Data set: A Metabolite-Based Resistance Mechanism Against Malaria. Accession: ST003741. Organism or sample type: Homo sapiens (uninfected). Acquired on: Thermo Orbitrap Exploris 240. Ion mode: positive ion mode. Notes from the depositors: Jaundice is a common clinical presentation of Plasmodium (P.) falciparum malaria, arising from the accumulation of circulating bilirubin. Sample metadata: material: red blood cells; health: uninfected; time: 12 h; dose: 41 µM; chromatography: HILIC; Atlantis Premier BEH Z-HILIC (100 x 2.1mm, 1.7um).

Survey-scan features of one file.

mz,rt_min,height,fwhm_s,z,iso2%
188.130,6.27,3.5e5,6,-,-
258.127,6.27,1.8e5,11,1,11
212.106,6.27,1.0e5,10,-,-
218.094,6.27,6.5e4,12,-,-
177.125,6.28,6.8e4,9,-,-
113.107,6.30,2.7e5,9,-,-
166.086,6.30,1.1e5,68,1,-
176.130,6.31,4.3e5,4,-,-
202.143,6.31,1.3e5,21,1,-
176.134,6.31,1.1e5,6,-,-
147.114,6.33,1.3e5,4,-,-
145.133,6.33,6.5e4,24,-,-
214.253,6.33,5.4e4,95,-,-
174.112,6.34,1.8e5,10,1,13
146.113,6.36,3.5e5,6,-,-
130.159,6.36,2.8e5,9,-,-
146.122,6.36,1.8e5,5,-,-
115.123,6.36,1.5e5,16,-,-
100.112,6.36,1.5e5,45,-,-
146.111,6.36,7.3e4,8,-,-
87.044,6.38,1.1e5,11,-,-
194.117,6.39,4.2e5,34,-,-
113.107,6.41,3.2e5,6,-,-
188.135,6.41,6.6e4,9,-,-
184.985,6.42,2.6e5,7,-,-
88.075,6.42,2.3e5,15,-,-
251.069,6.42,2.1e5,12,-,-
146.125,6.42,6.6e4,6,-,-
194.117,6.44,4.6e5,6,-,-
238.144,6.44,6.4e4,15,-,-
73.076,6.44,5.4e4,54,-,-
188.134,6.45,8.6e4,25,-,-
130.159,6.47,3.0e5,7,-,-
214.144,6.47,1.7e5,18,-,-
188.132,6.47,1.0e5,6,-,-
115.123,6.48,2.0e5,6,-,-
112.095,6.48,8.7e4,22,-,-
83.060,6.50,2.1e5,5,1,-
97.076,6.50,1.1e5,109,-,-
88.076,6.53,2.8e5,13,-,-
171.149,6.53,2.6e5,67,-,-
115.086,6.53,8.0e4,30,-,-
130.159,6.54,3.0e5,9,-,-
184.985,6.56,2.7e5,9,-,-
113.107,6.59,3.4e5,10,-,-
494.811,6.62,2.1e5,5,-,-
393.339,6.62,1.0e5,6,1,-
113.107,6.64,3.3e5,7,-,-
232.110,6.64,2.8e5,11,1,37
79.021,6.64,1.7e5,70,-,-
241.146,6.64,1.0e5,36,-,-
194.117,6.65,4.8e5,19,-,-
83.060,6.65,2.1e5,9,-,-
160.097,6.65,2.1e5,4,-,-
158.117,6.65,1.2e5,11,-,-
241.161,6.65,1.1e5,28,-,-
115.123,6.67,2.2e5,11,-,-
230.113,6.67,1.1e5,13,-,-
243.158,6.68,6.1e4,44,-,-
241.162,6.70,1.2e5,54,-,-
230.138,6.70,6.5e4,10,-,-
125.107,6.70,5.3e4,107,-,-
144.102,6.71,3.6e5,10,-,-
83.060,6.71,2.0e5,8,-,-
242.152,6.73,1.1e5,80,-,-
168.113,6.73,6.1e4,11,-,-
189.987,6.73,5.7e4,8,-,-
188.128,6.75,5.2e5,6,-,-
278.117,6.75,2.9e5,10,1,-
176.132,6.75,9.2e4,9,-,-
168.069,6.76,2.3e5,44,-,-
175.144,6.76,2.0e5,18,-,-
212.106,6.76,1.2e5,15,-,-
184.985,6.78,2.6e5,8,-,-
494.811,6.78,2.6e5,13,1,-
100.112,6.78,1.5e5,4,-,-
470.811,6.78,1.0e5,15,-,-
217.154,6.78,6.8e4,9,-,-
511.838,6.78,6.0e4,19,-,-
274.102,6.78,5.9e4,17,-,-
148.097,6.79,8.1e4,10,-,-
88.076,6.81,3.2e5,14,-,-
174.112,6.81,2.0e5,9,-,-
708.511,6.81,9.1e4,20,-,-
162.112,6.82,1.8e5,5,-,-
374.301,6.82,1.1e5,75,-,-
160.092,6.82,7.2e4,4,-,-
184.985,6.84,2.3e5,4,-,-
276.155,6.84,2.1e5,15,1,-
89.107,6.84,6.0e4,42,-,-
132.102,6.85,5.7e5,4,-,-
182.117,6.87,1.6e5,11,-,-
73.084,6.88,1.1e5,11,-,-
160.092,6.88,9.3e4,9,-,-
122.099,6.88,9.3e4,9,-,-
588.211,6.88,8.8e4,14,1,-
167.013,6.88,6.3e4,95,-,-
76.094,6.90,5.4e5,10,-,-
130.159,6.90,2.6e5,4,-,-
104.070,6.90,1.1e5,15,-,-
